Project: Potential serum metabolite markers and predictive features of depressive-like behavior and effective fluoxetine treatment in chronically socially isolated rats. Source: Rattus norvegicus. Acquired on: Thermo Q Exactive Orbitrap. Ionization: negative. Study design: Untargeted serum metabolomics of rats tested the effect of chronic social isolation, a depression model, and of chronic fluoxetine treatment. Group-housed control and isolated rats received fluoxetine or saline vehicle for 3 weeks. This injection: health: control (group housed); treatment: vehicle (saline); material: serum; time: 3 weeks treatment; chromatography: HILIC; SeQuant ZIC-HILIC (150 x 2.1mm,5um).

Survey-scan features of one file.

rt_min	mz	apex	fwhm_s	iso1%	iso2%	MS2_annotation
1.85	333.0073	3.6e6	13	16	-	C15H9O7S-
1.85	188.0935	7.7e5	10	-	-
1.90	321.0436	3.0e6	13	16	-
1.90	231.0777	1.3e6	10	-	-
1.96	277.0595	2.2e6	13	-	-
1.96	287.0884	1.8e6	13	-	-
1.96	241.0832	1.1e6	19	-	-
2.01	61.9882	1.7e6	36	-	-
2.01	243.0333	7.3e5	13	-	-	C10H11O5S-
2.06	117.0207	3.9e7	10	5	-
2.23	116.0367	2.0e6	13	4	-
2.23	75.0090	9.6e5	13	3	-
2.23	157.9019	8.9e5	13	-	-
2.28	211.0289	1.4e7	13	6	4
2.28	298.9786	3.3e6	10	12	35
2.28	242.9969	1.4e6	10	10	-	C9H7O6S-
2.28	178.8813	8.4e5	23	-	-
2.34	161.0466	4.4e6	13	6	5	C6H9O5-
2.34	90.0284	3.4e6	49	-	-
2.39	181.0516	7.0e6	10	10	1
2.39	233.0128	1.9e6	10	9	4	C8H9O6S-
2.39	75.0090	7.9e5	17	3	-
2.39	135.0465	7.4e5	10	-	-
2.45	217.0529	7.1e5	10	-	-
2.45	251.0596	6.2e5	13	10	-	C9H15O6S-
2.50	188.0031	4.4e6	13	7	4
2.56	160.0625	2.0e6	13	5	-
2.56	253.0177	1.4e6	17	12	-	C11H9O5S-
2.56	635.4532	8.9e5	16	39	9
2.61	607.4216	3.4e6	17	39	8
2.67	87.0094	1.3e7	13	3	1
2.67	61.9882	1.9e6	20	-	-
2.67	273.0727	1.7e6	13	-	-
2.67	227.0678	1.3e6	13	-	-
2.67	263.0439	8.6e5	13	-	-
2.67	343.1397	8.0e5	17	16	-	C16H23O8-
2.72	579.3907	1.1e7	16	36	7
2.72	204.9817	1.4e6	17	6	-	C6H5O6S-
2.72	642.3863	6.6e5	13	44	-
2.78	165.0236	2.5e6	16	7	3
2.78	133.0519	1.8e6	33	6	-
2.78	217.0180	1.3e6	13	9	4	C8H9O5S-
2.78	112.9871	8.2e5	26	3	-
2.78	577.3745	7.8e5	13	30	-
2.78	615.3674	6.8e5	16	37	32
2.78	115.0050	6.3e5	16	-	-
2.83	551.3586	3.0e6	13	34	7
2.94	128.0367	3.6e7	19	5	1
2.94	273.0075	2.9e7	16	10	4	C10H9O7S-
2.94	242.9970	6.2e6	13	10	4	C9H7O6S-
2.94	182.0468	2.5e6	19	8	-
2.94	193.0512	2.4e6	16	11	-
2.94	257.0781	1.6e6	16	9	-
2.94	464.3013	1.1e6	13	28	3	glycocholic acid, C26H43NO6 [M-H]-
2.94	119.0516	9.6e5	13	7	-
2.94	134.0504	9.5e5	16	-	-
2.94	134.0386	7.4e5	16	8	-
2.94	138.0572	6.3e5	19	8	-
2.99	160.0448	2.1e6	16	-	-
2.99	239.9976	2.0e6	13	7	4	C9H6NO5S-
2.99	215.1044	9.2e5	13	10	-	C9H16N2O4 [M-H]-
2.99	268.9972	9.1e5	13	-	-
2.99	514.0116	7.9e5	13	21	6
3.05	315.0479	1.1e6	13	13	8
3.10	90.0285	1.8e6	26	-	-
3.10	129.0401	9.5e5	13	-	-
3.21	245.0127	7.2e6	19	9	4
3.26	110.9771	2.1e6	16	-	-
3.42	126.9063	5.3e7	16	-	-
3.42	242.9970	4.6e6	19	9	-
3.47	261.0073	2.3e7	16	9	4
3.47	90.0283	4.3e6	13	-	-
3.47	229.0389	2.4e6	13	-	-
3.47	297.0977	2.2e6	16	17	-
3.47	621.4009	2.2e6	13	35	-
3.47	160.0447	2.2e6	10	-	-
3.47	161.0465	1.5e6	16	10	20
3.47	171.0420	1.1e6	13	-	-
3.47	225.0883	8.3e5	16	-	-	C10H13N2O4-
3.53	89.0250	1.3e8	16	2	1	C3H5O3-
3.53	119.0362	4.2e7	13	4	1
3.53	246.9918	2.9e7	16	7	4	C8H7O7S-
3.53	128.0366	1.9e7	13	6	-
3.53	216.9926	3.5e6	16	-	-
3.53	129.0570	3.4e6	13	8	-
3.53	333.0074	3.0e6	13	15	-	C15H9O7S-
3.53	167.0358	3.0e6	13	8	-
3.53	216.9905	2.8e6	16	-	-
3.53	115.0050	2.1e6	13	-	-
3.53	133.0518	1.8e6	16	-	-
3.53	325.0927	1.5e6	13	-	-
3.53	112.9870	1.5e6	35	-	-
3.53	216.9677	1.3e6	16	-	-
3.53	126.9372	1.2e6	19	-	-
3.53	181.0515	1.1e6	13	-	-
3.53	230.9973	9.7e5	13	-	-
3.53	152.0125	9.5e5	16	-	-
3.53	103.0047	9.5e5	19	-	-
3.53	128.9343	8.6e5	19	-	-
3.53	117.0207	8.5e5	16	-	-
